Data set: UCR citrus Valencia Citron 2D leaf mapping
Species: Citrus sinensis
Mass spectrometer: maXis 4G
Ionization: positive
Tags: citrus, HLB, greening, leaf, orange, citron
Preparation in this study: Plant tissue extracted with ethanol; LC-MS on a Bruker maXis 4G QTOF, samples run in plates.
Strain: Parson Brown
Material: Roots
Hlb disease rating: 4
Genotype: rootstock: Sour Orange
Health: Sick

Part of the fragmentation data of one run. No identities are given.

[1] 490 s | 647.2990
(321.1478, 37)
(322.1516, 9)
(345.2391, 5)
(346.2431, 7)
(349.1414, 100)
(350.1452, 19)

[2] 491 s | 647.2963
(243.1761, 4)
(321.1476, 36)
(322.1509, 8)
(345.2400, 5)
(346.2440, 6)
(349.1416, 100)
(350.1438, 15)

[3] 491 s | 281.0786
(123.0469, 8)
(123.1146, 7)
(151.1537, 12)
(197.1278, 20)
(217.0286, 8)
(234.1214, 10)
(249.0854, 13)
(253.1468, 8)
(259.2430, 9)
(259.8355, 8)
(263.0744, 9)
(272.0814, 9)
(278.1788, 6)
(281.0764, 100)

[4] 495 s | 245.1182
(110.1073, 5)
(116.0565, 6)
(124.0924, 5)
(131.0504, 6)
(132.0511, 8)
(182.0473, 11)
(189.0556, 22)
(190.0541, 7)
(210.0784, 7)
(214.0618, 5)
(214.9541, 5)
(219.0780, 29)
(220.0855, 6)
(222.0849, 9)
(227.7435, 5)
(229.0845, 16)
(242.0941, 8)
(245.1154, 100)

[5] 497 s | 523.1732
(163.0406, 2)
(184.0712, 2)
(226.1221, 1)
(260.0940, 1)
(261.1024, 2)
(265.0835, 28)
(266.0883, 4)
(267.0917, 1)
(280.0863, 2)
(281.0793, 12)
(282.0526, 1)
(282.0859, 1)
(299.0937, 2)
(379.2248, 2)
(520.6634, 2)
(521.2380, 1)
(523.1741, 100)

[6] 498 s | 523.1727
(184.0625, 3)
(259.1031, 2)
(261.1060, 3)
(265.0840, 30)
(266.0800, 2)
(267.1013, 2)
(280.0887, 2)
(281.0801, 14)
(299.0876, 3)
(342.9252, 2)
(367.1531, 2)
(371.1106, 2)
(388.1704, 2)
(408.1180, 2)
(442.4733, 2)
(477.1928, 2)
(520.2626, 3)
(523.1711, 100)

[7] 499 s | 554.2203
(229.0825, 7)
(242.0801, 7)
(258.0780, 12)
(268.1736, 5)
(271.0978, 12)
(284.0591, 10)
(286.0737, 14)
(308.1250, 12)
(310.1082, 26)
(311.1116, 7)
(313.1424, 9)
(327.1575, 19)
(338.1016, 22)
(339.1100, 7)
(535.2209, 6)
(536.2076, 6)
(552.2145, 6)
(554.2179, 100)

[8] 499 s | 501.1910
(160.0540, 8)
(161.0604, 9)
(189.0555, 21)
(227.0767, 7)
(229.0517, 9)
(243.1033, 54)
(244.1090, 14)
(245.0765, 10)
(259.0976, 100)
(260.0988, 11)
(268.1652, 10)
(309.1535, 7)
(309.2179, 8)
(380.1930, 8)
(478.1870, 15)
(485.1943, 17)
(486.1952, 9)
(501.1935, 20)

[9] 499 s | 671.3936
(243.1725, 30)
(244.1812, 5)
(271.0966, 8)
(327.1598, 11)
(343.2264, 11)
(345.2401, 100)
(346.2437, 27)
(347.2487, 4)
(349.1401, 98)
(350.1421, 11)
(367.1489, 24)

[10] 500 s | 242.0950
(140.0330, 15)
(141.0276, 18)
(159.0340, 33)
(177.0485, 20)
(182.0424, 70)
(189.0576, 70)
(191.0457, 22)
(195.0558, 37)
(200.2041, 27)
(201.0539, 17)
(203.0726, 23)
(203.1870, 15)
(210.0742, 100)
(218.0314, 17)
(218.0731, 66)
(219.0802, 49)
(228.0827, 22)
(242.0960, 27)

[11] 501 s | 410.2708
(86.0234, 9)
(107.0512, 4)
(121.0291, 22)
(122.0322, 4)
(161.1345, 5)
(164.0695, 14)
(165.0741, 4)
(180.0652, 71)
(181.0690, 13)
(189.0523, 3)
(220.1713, 3)
(248.1257, 8)
(280.0827, 3)
(327.1047, 3)
(342.2105, 9)
(386.1563, 3)
(388.9001, 3)
(410.2704, 100)

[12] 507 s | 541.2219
(229.0877, 13)
(239.0722, 21)
(245.0808, 100)
(246.0823, 11)
(257.0829, 33)
(271.0959, 16)
(272.0587, 11)
(281.0784, 38)
(311.1210, 9)
(313.1448, 82)
(314.1463, 21)
(417.1020, 15)
(473.1036, 13)
(473.1583, 85)
(474.1586, 20)
(485.1626, 44)
(486.1691, 15)
(541.2219, 29)

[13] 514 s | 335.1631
(83.0510, 21)
(111.9402, 24)
(150.0671, 18)
(159.1172, 17)
(169.1288, 13)
(192.0731, 22)
(202.0585, 13)
(203.1820, 24)
(281.0723, 19)
(287.0659, 40)
(287.0943, 35)
(294.6818, 18)
(297.1144, 18)
(301.6924, 18)
(310.0794, 18)
(324.1397, 14)
(333.2589, 15)
(335.1657, 100)

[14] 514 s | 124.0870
(84.9628, 9)
(124.0864, 100)

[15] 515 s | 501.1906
(131.0872, 4)
(187.0409, 4)
(189.0570, 22)
(191.0362, 6)
(201.0578, 5)
(205.0455, 7)
(213.0542, 4)
(228.0830, 5)
(229.0483, 6)
(243.1031, 28)
(244.1054, 8)
(259.0970, 100)
(260.1005, 13)
(459.1867, 4)
(501.1898, 75)

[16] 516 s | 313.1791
(115.0122, 9)
(145.1035, 8)
(149.0601, 16)
(189.0590, 23)
(195.0598, 10)
(249.0056, 7)
(257.0780, 16)
(257.1130, 15)
(259.0869, 7)
(275.9251, 7)
(278.0930, 8)
(279.0686, 11)
(288.0893, 13)
(297.0900, 30)
(297.2030, 9)
(298.6999, 12)
(311.1267, 10)
(313.1791, 100)

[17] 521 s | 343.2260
(81.0263, 4)
(121.0976, 5)
(131.0905, 4)
(163.0866, 6)
(177.0414, 7)
(195.0535, 8)
(207.1029, 5)
(219.0683, 4)
(229.0820, 6)
(241.1541, 5)
(243.0990, 5)
(259.1085, 7)
(299.2953, 5)
(300.8945, 4)
(317.1893, 5)
(317.6977, 5)
(341.2063, 5)
(343.2260, 100)

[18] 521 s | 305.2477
(85.0623, 30)
(93.0701, 28)
(113.0635, 15)
(121.0957, 18)
(122.1079, 15)
(131.0856, 23)
(133.1059, 17)
(147.1200, 23)
(159.0275, 16)
(177.0416, 16)
(189.1285, 21)
(195.0519, 18)
(201.1680, 15)
(203.1779, 25)
(253.2058, 18)
(259.1001, 27)
(290.0764, 22)
(305.2460, 100)

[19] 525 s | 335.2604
(81.0558, 31)
(107.0861, 45)
(114.8391, 30)
(141.0224, 37)
(169.0868, 31)
(169.1233, 49)
(170.0504, 46)
(195.0571, 87)
(201.1747, 39)
(213.0923, 39)
(235.0768, 33)
(262.1365, 36)
(278.1454, 69)
(304.1705, 36)
(306.0978, 33)
(310.8746, 39)
(315.1974, 52)
(335.2617, 100)

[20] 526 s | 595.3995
(181.0925, 9)
(196.1115, 36)
(209.1182, 7)
(227.1411, 5)
(266.1554, 17)
(284.1669, 11)
(313.1392, 18)
(337.1081, 26)
(337.2477, 6)
(349.1526, 5)
(353.1888, 5)
(417.3204, 5)
(493.3335, 11)
(494.3131, 6)
(537.3960, 19)
(538.4092, 8)
(573.3109, 9)
(595.4008, 100)

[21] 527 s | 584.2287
(189.0569, 20)
(203.0455, 8)
(203.0706, 10)
(215.0696, 7)
(245.0789, 11)
(257.0739, 13)
(271.0972, 17)
(272.0914, 100)
(273.0969, 17)
(284.0884, 6)
(313.1440, 43)
(314.1476, 11)
(338.1420, 53)
(339.1431, 7)
(483.1609, 6)
(510.1476, 14)
(511.1610, 10)
(584.2273, 74)

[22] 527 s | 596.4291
(203.1767, 8)
(215.1400, 5)
(313.1482, 7)
(331.0263, 5)
(337.1036, 21)
(337.2484, 5)
(338.1059, 6)
(493.3301, 16)
(495.3146, 5)
(502.2582, 5)
(537.3959, 25)
(538.3975, 9)
(555.3030, 6)
(573.3188, 10)
(574.3160, 5)
(593.1985, 6)
(594.2829, 4)
(596.4228, 100)

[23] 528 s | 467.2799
(121.1041, 9)
(201.0928, 9)
(211.0731, 6)
(220.1120, 6)
(224.1442, 5)
(229.0867, 79)
(230.0915, 10)
(234.1292, 11)
(235.1390, 5)
(247.0984, 19)
(250.1603, 100)
(251.1594, 14)
(260.1464, 7)
(317.2075, 5)
(339.2922, 14)
(449.2680, 41)
(450.2742, 10)
(467.2751, 24)

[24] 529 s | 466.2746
(195.1057, 9)
(220.1147, 13)
(222.1296, 14)
(224.1432, 19)
(229.0868, 50)
(230.0915, 14)
(234.1269, 14)
(235.1360, 22)
(241.1263, 8)
(247.0992, 12)
(250.1591, 100)
(251.1663, 13)
(316.2073, 8)
(339.2922, 30)
(419.1861, 15)
(449.2656, 19)
(454.2637, 8)
(466.2763, 42)

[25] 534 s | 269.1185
(146.0654, 24)
(156.0522, 26)
(158.0250, 24)
(179.0358, 23)
(183.0396, 23)
(192.0597, 25)
(209.0358, 24)
(228.0906, 100)
(229.0856, 28)
(237.0970, 71)
(246.1032, 21)
(249.1078, 60)
(251.0719, 24)
(253.3177, 35)
(255.0653, 38)
(258.1119, 53)
(260.1143, 94)
(269.1172, 23)

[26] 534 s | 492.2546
(195.1032, 4)
(196.1103, 5)
(220.1122, 11)
(234.1296, 16)
(235.1384, 17)
(250.1608, 100)
(251.1638, 23)
(252.1741, 7)

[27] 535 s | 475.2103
(81.0695, 7)
(189.0566, 9)
(199.1218, 7)
(217.1105, 9)
(220.1134, 8)
(245.0938, 12)
(245.1385, 9)
(250.1625, 7)
(259.1027, 10)
(261.0892, 9)
(393.2061, 9)
(433.1280, 7)
(435.2336, 8)
(455.7507, 7)
(461.5647, 8)
(473.2389, 10)
(473.2664, 11)
(475.2083, 100)

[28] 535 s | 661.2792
(337.1030, 5)
(403.1894, 100)
(404.1897, 28)
(405.1957, 11)
(421.2054, 6)
(444.2121, 5)

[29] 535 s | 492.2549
(181.0883, 4)
(196.1149, 5)
(220.1116, 13)
(221.1172, 5)
(234.1277, 12)
(235.1353, 17)
(250.1593, 100)
(251.1635, 15)
(252.1754, 21)

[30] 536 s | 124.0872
(100.0305, 5)
(124.0860, 100)

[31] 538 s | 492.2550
(168.0822, 6)
(220.1122, 14)
(227.0719, 7)
(234.1266, 12)
(235.1367, 12)
(236.1411, 5)
(245.0813, 16)
(250.1593, 100)
(251.1639, 23)
(252.1760, 34)
(253.1811, 6)
(329.1402, 22)
(489.2638, 5)

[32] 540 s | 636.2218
(324.0844, 100)
(325.0881, 11)
(335.1276, 92)
(336.1250, 23)
(379.2598, 6)
(633.2462, 6)
(634.2443, 5)
(636.2221, 47)

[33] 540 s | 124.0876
(114.6500, 8)
(124.0882, 100)

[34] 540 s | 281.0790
(81.0691, 53)
(82.9482, 65)
(93.0701, 93)
(95.0898, 49)
(140.0332, 63)
(149.1358, 67)
(156.1030, 67)
(211.0776, 53)
(221.2116, 100)
(224.1073, 77)
(247.1667, 74)
(264.0613, 51)
(265.2610, 88)
(269.9174, 86)
(274.9158, 53)
(277.0709, 33)
(279.0555, 42)
(279.1874, 63)

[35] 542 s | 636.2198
(204.0029, 8)
(233.0433, 9)
(250.1533, 7)
(251.1620, 9)
(257.0802, 9)
(279.0703, 7)
(313.1359, 7)
(324.0845, 96)
(325.0902, 17)
(335.1258, 100)
(336.1346, 15)
(339.1091, 9)
(357.9822, 8)
(360.1225, 7)
(381.2071, 6)
(634.2216, 7)
(634.3135, 17)
(636.2235, 66)

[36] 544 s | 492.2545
(196.1124, 5)
(220.1149, 8)
(234.1293, 19)
(235.1385, 14)
(236.1339, 4)
(250.1604, 100)
(251.1644, 11)
(252.1753, 16)
(257.0831, 9)
(313.1434, 15)

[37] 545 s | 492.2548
(220.1136, 11)
(234.1271, 16)
(235.1370, 17)
(236.1378, 5)
(250.1600, 100)
(251.1644, 22)
(252.1739, 10)
(265.0872, 5)
(313.1424, 5)

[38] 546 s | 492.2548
(220.1121, 10)
(234.1287, 17)
(235.1369, 20)
(250.1599, 100)
(251.1626, 17)
(252.1754, 5)

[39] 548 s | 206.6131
(93.0757, 6)
(110.9764, 8)
(143.0054, 5)
(143.9977, 6)
(146.9932, 5)
(152.1104, 5)
(155.0927, 5)
(160.1066, 4)
(161.0102, 5)
(168.0985, 6)
(173.1103, 8)
(181.1075, 9)
(183.1096, 5)
(186.0975, 8)
(195.1077, 30)
(204.1099, 100)
(204.1558, 5)
(205.0683, 6)

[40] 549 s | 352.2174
(81.0697, 3)
(83.0876, 2)
(93.0689, 3)
(110.9767, 5)
(124.9912, 3)
(145.0996, 2)
(181.1073, 6)
(186.1004, 9)
(195.1088, 12)
(204.1104, 12)
(213.1161, 2)
(315.1892, 2)
(315.2324, 4)
(319.1951, 3)
(333.2496, 4)
(347.1899, 3)
(350.1480, 3)
(352.2184, 100)

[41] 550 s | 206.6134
(181.1079, 6)
(190.1125, 4)
(195.1048, 36)
(195.2447, 5)
(204.1110, 100)

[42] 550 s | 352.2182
(81.0692, 6)
(95.0879, 4)
(107.0876, 3)
(109.1007, 5)
(123.1196, 4)
(133.1038, 5)
(149.1320, 4)
(164.1062, 4)
(172.1030, 8)
(181.1077, 6)
(186.0999, 5)
(195.1073, 16)
(204.1108, 26)
(213.1106, 7)
(315.2336, 4)
(333.2452, 6)
(349.0585, 5)
(352.2172, 100)

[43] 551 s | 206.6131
(81.0681, 6)
(82.9803, 7)
(95.0860, 10)
(107.0846, 6)
(128.9863, 18)
(132.0880, 7)
(137.0479, 5)
(142.9989, 10)
(146.9966, 6)
(164.0918, 7)
(164.1107, 6)
(173.1106, 6)
(186.1008, 11)
(195.0741, 7)
(195.1050, 44)
(203.0651, 7)
(204.0876, 10)
(204.1133, 100)

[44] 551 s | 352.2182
(95.0865, 28)
(109.1014, 25)
(161.1343, 32)
(164.1092, 18)
(179.0887, 17)
(181.1044, 20)
(186.1004, 32)
(204.1107, 73)
(222.0894, 19)
(234.0558, 18)
(248.9456, 18)
(249.1582, 18)
(315.2355, 22)
(323.1858, 19)
(331.0453, 34)
(333.2412, 28)
(350.2867, 33)
(352.2180, 100)

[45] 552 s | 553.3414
(168.0819, 5)
(181.0915, 6)
(196.1130, 20)
(235.1369, 4)
(250.1609, 10)
(252.1752, 100)
(253.1812, 14)
(254.1812, 4)
(300.1577, 4)
(323.2168, 5)

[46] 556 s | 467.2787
(159.0443, 10)
(175.0394, 11)
(203.1092, 11)
(229.0868, 100)
(230.0898, 29)
(234.1328, 10)
(243.1032, 12)
(247.0964, 18)
(250.1588, 47)
(253.1775, 11)
(313.1452, 13)
(428.1976, 16)
(446.7027, 10)
(449.2717, 72)
(450.2743, 39)
(452.2768, 10)
(465.2719, 14)
(467.2817, 35)

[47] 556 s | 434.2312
(132.0438, 7)
(146.0608, 20)
(160.0758, 5)
(174.0329, 3)
(174.0556, 7)
(186.0578, 15)
(187.0614, 4)
(188.0743, 3)
(224.1091, 4)
(242.1185, 28)
(243.1207, 4)
(264.0991, 13)
(265.1003, 5)
(310.1175, 3)
(331.7505, 3)
(366.1699, 16)
(367.1664, 3)
(434.2320, 100)

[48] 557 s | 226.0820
(110.9800, 33)
(131.0466, 45)
(135.0299, 31)
(143.9921, 38)
(171.0492, 53)
(175.0392, 79)
(182.0443, 59)
(187.0424, 31)
(189.0544, 33)
(197.0620, 32)
(203.0686, 35)
(212.0734, 77)
(212.1258, 39)
(213.0544, 100)
(214.0648, 38)
(215.0738, 44)
(219.0825, 39)
(226.0826, 31)

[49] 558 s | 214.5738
(80.9482, 11)
(102.9698, 11)
(133.0385, 12)
(159.0099, 12)
(161.0324, 12)
(169.0334, 13)
(175.0326, 12)
(176.0344, 19)
(182.0488, 14)
(184.0480, 17)
(184.1290, 13)
(188.0411, 13)
(189.0717, 12)
(193.0580, 24)
(203.0651, 90)
(208.0820, 12)
(212.0729, 100)
(213.0552, 23)

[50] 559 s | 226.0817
(128.0633, 41)
(128.9829, 24)
(131.0552, 18)
(132.0525, 19)
(155.0840, 19)
(159.0474, 20)
(168.0483, 16)
(169.0517, 17)
(173.0586, 32)
(175.0385, 86)
(186.0333, 19)
(187.0326, 18)
(203.0678, 18)
(212.0699, 100)
(214.0591, 63)
(214.2559, 27)
(216.1223, 27)
(224.0794, 21)

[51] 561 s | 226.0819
(117.9786, 26)
(130.9832, 23)
(131.0012, 45)
(149.0138, 38)
(167.0243, 83)
(171.0483, 24)
(175.0370, 43)
(184.0386, 23)
(185.0557, 33)
(187.0407, 26)
(203.0632, 45)
(203.1282, 87)
(212.1377, 76)
(213.0547, 98)
(214.0608, 100)
(215.0556, 24)
(221.0812, 28)
(224.0789, 26)

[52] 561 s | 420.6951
(313.1486, 7)
(332.1183, 27)
(335.1087, 6)
(341.1225, 100)
(342.1284, 9)
(350.1314, 56)
(353.1351, 5)
(387.1122, 11)
(419.1653, 7)

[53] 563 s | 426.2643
(101.0722, 8)
(147.1220, 7)
(191.0332, 7)
(229.0840, 7)
(241.2188, 25)
(257.0781, 16)
(271.0983, 10)
(272.1024, 8)
(287.0822, 9)
(290.8911, 7)
(313.1436, 100)
(313.2481, 8)
(314.0980, 6)
(314.1480, 22)
(363.1176, 6)
(381.2045, 47)
(382.2094, 30)
(404.1809, 6)

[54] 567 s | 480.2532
(101.0699, 25)
(175.0417, 15)
(181.0898, 25)
(184.1129, 18)
(196.1120, 27)
(213.0585, 15)
(214.0539, 15)
(235.1385, 16)
(250.1600, 64)
(251.0695, 31)
(251.1629, 26)
(252.1755, 100)
(253.1777, 29)
(316.2054, 15)
(424.2033, 15)
(477.2556, 14)
(478.2449, 24)
(480.2588, 43)

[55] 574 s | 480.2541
(168.0798, 5)
(180.0802, 6)
(181.0892, 15)
(182.0944, 7)
(184.1132, 12)
(194.0972, 5)
(196.1124, 42)
(197.1173, 11)
(213.0555, 14)
(234.1289, 5)
(250.1602, 9)
(252.1757, 100)
(253.1790, 19)
(318.2234, 10)
(319.2298, 4)
(424.1914, 58)
(425.1933, 23)
(480.2534, 40)

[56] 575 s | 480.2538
(168.0829, 6)
(175.0382, 4)
(180.0826, 6)
(181.0892, 17)
(182.0954, 6)
(184.1117, 12)
(196.1126, 35)
(197.1186, 10)
(213.0557, 10)
(252.1752, 100)
(253.1784, 16)
(302.0816, 6)
(318.2245, 9)
(424.1917, 68)
(425.1955, 17)
(480.2537, 43)

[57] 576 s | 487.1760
(147.0444, 4)
(175.0368, 4)
(189.0560, 7)
(202.0595, 4)
(203.0328, 12)
(203.0703, 4)
(227.0691, 5)
(245.0198, 5)
(245.0799, 100)
(246.0846, 10)
(253.0878, 7)
(431.1185, 4)
(487.1748, 57)

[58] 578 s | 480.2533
(181.0895, 18)
(183.0999, 14)
(184.1055, 9)
(195.0999, 10)
(196.1113, 40)
(197.1199, 9)
(234.1232, 8)
(250.1576, 31)
(251.0681, 36)
(252.1752, 100)
(253.1810, 16)
(269.0867, 8)
(364.1604, 8)
(368.1351, 11)
(424.1915, 33)
(425.2045, 12)
(463.2460, 8)
(480.2561, 28)

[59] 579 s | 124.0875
(84.9589, 4)
(124.0868, 100)

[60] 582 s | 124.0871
(84.9587, 7)
(124.0863, 100)

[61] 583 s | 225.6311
(81.0693, 9)
(105.0313, 7)
(128.0253, 7)
(128.9859, 7)
(129.0356, 6)
(146.9964, 12)
(157.1094, 6)
(158.9663, 9)
(163.1178, 7)
(174.1142, 6)
(182.1131, 9)
(184.1104, 7)
(186.1167, 7)
(196.1141, 19)
(199.0157, 6)
(205.1184, 100)
(214.1237, 37)
(219.0760, 8)

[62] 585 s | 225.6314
(110.9735, 20)
(111.0219, 7)
(117.9815, 10)
(144.9887, 7)
(165.0174, 7)
(173.1137, 8)
(178.1012, 9)
(179.1525, 7)
(182.1139, 26)
(184.9853, 10)
(187.1050, 9)
(196.1146, 41)
(205.1183, 68)
(210.0428, 8)
(210.0705, 8)
(213.0588, 17)
(214.1225, 100)
(217.1301, 12)

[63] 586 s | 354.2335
(97.0989, 10)
(139.1536, 11)
(161.0952, 11)
(196.1140, 11)
(205.1193, 17)
(212.9283, 11)
(281.0999, 11)
(281.1553, 17)
(288.9281, 20)
(314.1289, 13)
(318.2475, 14)
(318.9432, 11)
(325.1594, 29)
(332.3057, 12)
(335.2352, 12)
(335.2690, 11)
(336.2556, 19)
(354.2315, 100)

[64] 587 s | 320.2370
(166.0671, 9)
(168.0665, 13)
(181.0839, 15)
(182.0989, 39)
(183.1044, 11)
(185.1125, 10)
(196.1115, 16)
(236.1401, 10)
(238.1594, 22)
(251.1679, 14)
(252.1767, 72)
(259.0952, 17)
(274.9144, 9)
(281.0782, 20)
(303.0548, 9)
(305.0816, 11)
(310.1458, 15)
(320.2357, 100)

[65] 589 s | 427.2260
(168.0412, 2)
(215.8701, 3)
(229.0614, 3)
(271.1194, 3)
(288.9240, 3)
(299.1640, 3)
(325.1419, 7)
(353.2085, 3)
(368.1747, 2)
(370.3712, 3)
(381.1643, 7)
(381.2075, 36)
(382.2101, 9)
(383.2171, 2)
(387.2358, 3)
(398.0096, 2)
(425.2961, 6)
(427.2248, 100)

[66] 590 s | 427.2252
(151.0205, 2)
(213.0534, 2)
(222.1371, 2)
(250.1500, 2)
(269.0782, 2)
(315.0829, 2)
(325.1421, 3)
(326.1546, 2)
(339.1691, 2)
(381.2069, 27)
(382.2107, 7)
(383.2065, 2)
(384.2158, 2)
(387.2394, 2)
(387.7767, 2)
(409.1850, 2)
(413.7320, 2)
(427.2238, 100)

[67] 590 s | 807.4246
(381.2110, 5)
(403.1888, 42)
(404.1893, 9)
(405.2429, 4)
(427.2250, 100)
(428.2287, 28)
(429.2356, 4)

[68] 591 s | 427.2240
(211.0744, 2)
(241.0844, 3)
(248.1222, 2)
(253.1110, 2)
(257.0741, 2)
(261.1088, 2)
(266.1057, 2)
(325.1474, 6)
(326.1411, 3)
(340.1200, 3)
(353.2038, 2)
(380.0742, 2)
(381.2066, 39)
(382.2078, 8)
(383.2157, 2)
(384.2373, 2)
(424.7229, 2)
(427.2256, 100)

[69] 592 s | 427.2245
(239.0659, 4)
(284.0483, 3)
(339.1588, 9)
(376.8430, 3)
(381.2056, 73)
(382.2128, 9)
(385.6730, 6)
(427.2242, 100)

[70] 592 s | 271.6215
(139.9681, 12)
(143.0828, 11)
(170.0613, 11)
(171.1295, 15)
(185.0506, 12)
(193.0714, 11)
(199.0888, 12)
(205.0896, 21)
(210.0798, 32)
(228.0920, 80)
(229.0845, 14)
(230.9923, 18)
(237.0973, 100)
(239.0999, 20)
(246.1021, 34)
(249.1073, 75)
(258.1114, 22)
(260.1119, 30)

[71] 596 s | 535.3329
(181.0885, 7)
(196.1131, 18)
(250.1599, 7)
(252.1749, 100)
(253.1781, 21)
(535.3312, 7)

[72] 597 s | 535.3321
(181.0893, 8)
(196.1132, 19)
(252.1755, 100)
(253.1784, 17)
(535.3334, 6)

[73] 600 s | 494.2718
(181.0877, 10)
(196.1132, 14)
(252.1751, 100)
(253.1775, 15)

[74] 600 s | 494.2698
(196.1128, 25)
(252.1753, 100)
(253.1763, 19)
(257.0904, 5)
(259.0946, 9)
(313.1402, 7)
